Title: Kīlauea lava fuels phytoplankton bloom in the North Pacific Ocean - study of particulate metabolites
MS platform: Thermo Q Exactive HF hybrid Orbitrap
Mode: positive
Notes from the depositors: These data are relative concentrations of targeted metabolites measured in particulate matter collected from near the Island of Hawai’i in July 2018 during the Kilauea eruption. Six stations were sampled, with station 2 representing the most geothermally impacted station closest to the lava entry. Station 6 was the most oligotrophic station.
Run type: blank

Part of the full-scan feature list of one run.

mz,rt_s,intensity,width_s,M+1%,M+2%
364.7245,39,1.2e6,2,-,-
698.4955,39,1.2e6,2,-,-
486.6325,39,1.1e6,2,-,-
464.6639,39,1.1e6,2,-,-
472.6523,39,1.1e6,2,-,-
646.5281,39,1.1e6,2,-,-
588.5693,39,1.1e6,2,-,-
658.5105,39,1.0e6,2,-,-
660.5075,39,1.0e6,2,-,-
640.5371,39,9.9e5,2,-,-
416.7337,39,9.8e5,2,-,-
596.6012,39,9.2e5,2,-,-
522.6225,39,8.9e5,2,-,-
414.6935,39,8.8e5,2,-,-
356.7347,39,8.8e5,2,-,-
480.6839,39,8.6e5,2,-,-
706.4836,39,8.5e5,2,-,-
534.6485,39,8.3e5,2,-,-
393.7156,39,7.7e5,2,-,-
422.7251,39,7.5e5,2,-,-
598.5555,39,7.2e5,2,-,-
398.7086,39,7.2e5,2,-,-
474.6925,39,7.0e5,2,-,-
400.7055,39,6.8e5,2,-,-
293.8273,39,6.7e5,2,-,-
702.4898,40,2.0e6,2,-,-
478.6868,40,1.4e6,2,-,-
391.7184,40,1.4e6,2,-,-
476.6897,40,1.3e6,2,-,-
582.5783,40,1.3e6,2,-,-
594.6041,40,1.2e6,2,-,-
540.5970,40,1.2e6,2,-,-
390.7198,40,1.1e6,2,-,-
600.5524,40,1.1e6,2,-,-
718.4663,40,9.7e5,2,-,-
716.4693,40,9.4e5,2,-,-
602.5494,40,9.3e5,2,-,-
536.6456,40,8.2e5,2,-,-
652.5629,40,8.0e5,2,-,-
592.6071,40,8.0e5,2,-,-
422.6827,40,7.5e5,2,-,-
654.5598,40,7.5e5,2,-,-
653.5310,40,7.4e5,2,-,-
655.5280,40,7.2e5,2,67,-
760.4485,40,7.2e5,2,-,-
654.5296,40,6.9e5,2,-,-
256.8206,40,4.1e7,2,-,-
254.8236,40,3.2e7,2,-,-
314.7792,40,2.6e7,2,-,-
372.7379,40,2.1e7,2,-,-
258.8177,40,1.9e7,2,-,-
430.6966,40,1.8e7,2,-,-
196.8651,40,1.8e7,2,-,-
374.7349,40,1.8e7,2,-,-
316.7763,40,1.7e7,2,-,-
432.6937,40,1.7e7,2,-,-
198.8621,40,1.7e7,2,-,-
312.7821,40,1.6e7,2,-,-
138.9064,40,1.5e7,2,-,-
490.6524,40,1.2e7,2,-,-
488.6554,40,1.1e7,2,-,-
140.9035,40,1.0e7,2,-,-
548.6111,40,9.3e6,2,-,-
434.6908,40,9.0e6,2,-,-
606.5697,40,7.9e6,2,-,-
428.6996,40,7.7e6,2,-,-
376.7320,40,7.5e6,2,-,-
546.6141,40,7.2e6,2,-,-
550.6082,40,7.2e6,2,-,-
608.5667,40,6.9e6,2,-,-
200.8591,40,5.8e6,2,-,-
604.5727,40,5.6e6,2,-,-
664.5283,40,4.5e6,2,-,-
486.6583,40,4.3e6,2,-,-
666.5252,40,4.2e6,2,-,-
260.8148,40,4.1e6,2,-,-
610.5638,40,3.5e6,2,-,-
494.6465,40,3.1e6,2,-,-
668.5222,40,3.0e6,2,-,-
436.6878,40,2.8e6,2,-,-
544.6171,40,2.6e6,2,-,-
662.5312,40,2.5e6,2,-,-
724.4839,40,2.4e6,2,-,-
722.4870,40,2.3e6,2,-,-
378.7290,40,2.0e6,2,-,-
778.4488,40,1.7e6,2,-,-
142.9006,40,1.6e6,2,-,-
612.5608,40,1.4e6,2,-,-
670.5193,40,1.3e6,2,-,-
720.4898,40,1.3e6,2,-,-
840.4011,40,1.3e6,2,-,-
680.5018,40,1.2e6,2,-,-
554.6022,40,1.0e6,2,-,-
728.4778,40,9.3e5,2,-,-
626.5378,40,8.9e5,2,-,-
320.7704,40,8.7e5,2,-,-
765.5103,40,8.4e5,2,-,-
763.5132,40,7.0e5,2,-,-
496.6435,40,6.9e5,2,-,-
370.7409,40,1.1e7,2,-,-
492.6494,40,8.0e6,2,-,-
96.9222,40,5.9e6,2,-,-
318.7734,40,4.9e6,2,-,-
782.4426,40,4.6e6,2,-,-
272.7946,40,3.8e6,2,-,-
780.4456,40,3.8e6,2,-,-
784.4396,40,3.5e6,2,-,-
388.7118,40,3.3e6,2,-,-
552.6053,40,3.0e6,2,-,-
270.7975,40,2.9e6,2,-,-
446.6706,40,2.7e6,2,-,-
330.7532,40,2.7e6,2,-,-
448.6676,40,2.7e6,2,-,-
390.7089,40,2.7e6,2,-,-
506.6267,40,2.3e6,2,-,-
274.7916,40,2.0e6,2,-,-
98.9193,40,2.0e6,2,-,-
504.6295,40,2.0e6,2,-,-
332.7503,40,2.0e6,2,-,-
564.5853,40,1.8e6,2,-,-
786.4367,40,1.8e6,2,-,-
386.7147,40,1.7e6,2,-,-
726.4808,40,1.6e6,2,-,-
450.6647,40,1.6e6,2,-,-
328.7561,40,1.6e6,2,-,-
622.5439,40,1.6e6,2,-,-
508.6238,40,1.5e6,2,-,-
566.5824,40,1.5e6,2,-,-
624.5408,40,1.5e6,2,-,-
562.5883,40,1.4e6,2,-,-
602.5757,40,1.4e6,2,-,-
798.4160,40,1.3e6,3,-,-
444.6736,40,1.2e6,2,-,-
214.8360,40,1.2e6,2,-,-
392.7060,40,1.2e6,2,-,-
796.4192,40,1.1e6,2,-,-
842.3968,40,1.1e6,2,-,-
212.8389,40,1.1e6,2,-,-
800.4131,40,1.0e6,2,-,-
620.5468,40,1.0e6,2,-,-
682.4993,40,9.8e5,2,-,-
838.4047,40,8.5e5,2,-,-
788.4340,40,7.9e5,3,-,-
568.5796,40,7.9e5,2,-,-
157.0738,40,7.8e5,2,-,-
740.4572,40,7.1e5,2,-,-
684.4961,40,7.0e5,2,-,-
660.5328,40,6.9e5,2,-,-
502.6325,40,6.7e5,1,-,-
558.6399,41,3.5e6,2,-,-
556.6429,41,3.2e6,2,-,-
616.5986,41,2.8e6,2,-,-
560.6370,41,2.1e6,2,-,-
614.6015,41,2.0e6,2,-,-
618.5955,41,1.8e6,2,-,-
674.5570,41,1.8e6,2,-,-
732.5156,41,1.6e6,2,-,-
676.5541,41,1.5e6,2,-,-
734.5127,41,1.5e6,2,-,-
672.5601,41,1.2e6,2,-,-
554.6459,41,1.2e6,2,-,-
792.4712,41,1.1e6,2,-,-
790.4740,41,1.1e6,2,-,-
730.5183,41,9.4e5,2,-,-
562.6340,41,9.2e5,2,-,-
678.5511,41,9.1e5,2,-,-
794.4681,41,8.4e5,2,-,-
736.5097,41,8.1e5,2,-,-
277.0981,41,7.4e5,4,-,-
516.6553,41,6.8e5,2,-,-
206.8939,41,1.6e7,3,-,-
208.8909,41,1.1e7,3,-,-
264.8524,41,9.9e6,2,-,-
266.8495,41,9.5e6,2,-,-
324.8081,41,8.9e6,2,-,-
382.7667,41,8.9e6,2,-,-
322.8110,41,6.9e6,2,-,-
440.7254,41,6.8e6,2,-,-
384.7637,41,5.9e6,2,-,-
236.0715,41,5.9e6,4,11,-
380.7696,41,5.5e6,2,-,-
442.7225,41,5.3e6,2,-,-
498.6841,41,4.7e6,2,-,-
326.8051,41,4.4e6,2,-,-
500.6811,41,4.3e6,2,-,-
438.7284,41,3.3e6,2,-,-
268.8465,41,3.1e6,2,-,-
502.6782,41,2.2e6,2,-,-
496.6871,41,2.1e6,2,-,-
444.7195,41,2.1e6,2,-,-
386.7608,41,1.7e6,2,-,-
626.6274,41,1.7e6,2,-,-
148.9353,41,1.7e6,2,-,-
210.8879,41,1.6e6,2,-,-
624.6303,41,1.5e6,2,-,-
222.8677,41,1.4e6,2,-,-
684.5860,41,1.4e6,2,-,-
398.7407,41,1.3e6,2,-,-
628.6246,41,1.0e6,2,-,-
456.6994,41,1.0e6,2,-,-
